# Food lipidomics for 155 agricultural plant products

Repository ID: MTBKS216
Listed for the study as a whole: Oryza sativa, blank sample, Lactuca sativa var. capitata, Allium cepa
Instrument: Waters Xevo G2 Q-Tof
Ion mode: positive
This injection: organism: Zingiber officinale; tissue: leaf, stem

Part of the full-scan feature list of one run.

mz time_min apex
842.6625 6.30 1.4e4
553.4382 6.30 9.0e3
884.7750 6.34 2.7e3
552.4354 6.34 2.6e3
830.6572 6.34 2.6e3
552.4306 6.34 2.1e3
682.6691 6.35 8.2e3
712.6782 6.36 4.9e3
714.5098 6.36 1.7e3
1030.7760 6.38 2.2e3
648.6065 6.39 5.8e3
1056.8052 6.40 2.5e3
884.7516 6.40 2.1e3
1024.8021 6.41 1.6e5
815.7440 6.41 2.7e3
694.6700 6.42 9.2e3
1066.8364 6.42 2.3e3
1029.7614 6.43 3.5e3
1050.8198 6.47 3.2e4
646.5916 6.50 2.8e3
856.6799 6.52 1.3e4
906.7786 6.52 4.5e3
829.7063 6.54 2.2e4
905.7696 6.54 3.0e3
858.7064 6.54 2.4e3
630.5764 6.57 1.9e3
696.6849 6.61 1.2e4
1038.8202 6.61 1.9e3
1033.8092 6.62 1.9e3
1032.8083 6.63 2.7e3
1076.8346 6.63 2.1e3
860.7325 6.63 1.3e4
884.7124 6.63 2.9e3
884.7019 6.64 1.7e3
1058.8202 6.67 3.6e3
1026.8198 6.69 2.6e4
633.5806 6.70 2.8e3
1031.7769 6.70 2.4e3
659.5970 6.74 2.1e3
1464.9918 6.75 3.4e3
850.6178 6.75 1.7e3
872.7077 6.76 1.8e3
1057.7954 6.79 2.0e3
1052.8332 6.80 1.7e4
716.6710 6.83 5.3e3
1078.8491 6.84 2.7e3
898.7256 6.85 3.9e3
871.5725 6.85 2.7e3
1039.7852 6.87 1.8e3
1034.8238 6.88 1.1e4
588.5361 6.89 2.5e3
829.7058 6.90 1.2e4
864.6300 6.90 5.1e3
905.7699 6.90 2.0e3
864.7423 6.91 2.0e3
906.7860 6.92 3.2e3
1060.8380 6.97 4.0e3
1467.0046 6.97 7.4e3
1469.0189 6.99 2.8e3
884.7075 7.01 2.2e3
722.6650 7.03 6.5e3
766.6477 7.05 2.3e3
871.5646 7.07 2.1e3
690.5049 7.07 1.7e3
1015.7808 7.07 1.7e3
1054.8594 7.07 2.6e3
1010.8234 7.08 1.1e4
535.4287 7.08 3.2e3
1054.8457 7.08 2.9e3
795.6225 7.10 1.7e3
853.6801 7.10 2.2e3
854.6939 7.11 2.0e3
812.6543 7.11 1.0e4
658.6113 7.11 3.4e3
659.6084 7.11 1.7e3
859.5365 7.14 4.6e3
716.6703 7.14 3.3e3
698.5867 7.14 2.6e3
814.6635 7.14 1.7e3
857.5346 7.14 4.2e3
768.6648 7.15 1.1e4
751.6376 7.15 2.7e3
1036.8369 7.16 1.1e4
750.6305 7.17 3.3e3
860.5426 7.17 2.2e3
890.7221 7.18 9.1e3
1469.0251 7.24 1.8e3
535.4322 7.26 2.0e3
651.4029 7.27 2.1e3
1062.8527 7.27 1.9e3
692.6579 7.30 1.7e3
678.6382 7.31 3.0e4
557.6006 7.31 1.3e4
720.6791 7.31 1.0e4
719.6639 7.31 7.3e3
706.6703 7.31 4.1e3
683.5903 7.31 2.0e3
1339.2493 7.31 1.9e3
794.7159 7.31 1.9e3
111.1176 7.31 1.8e3
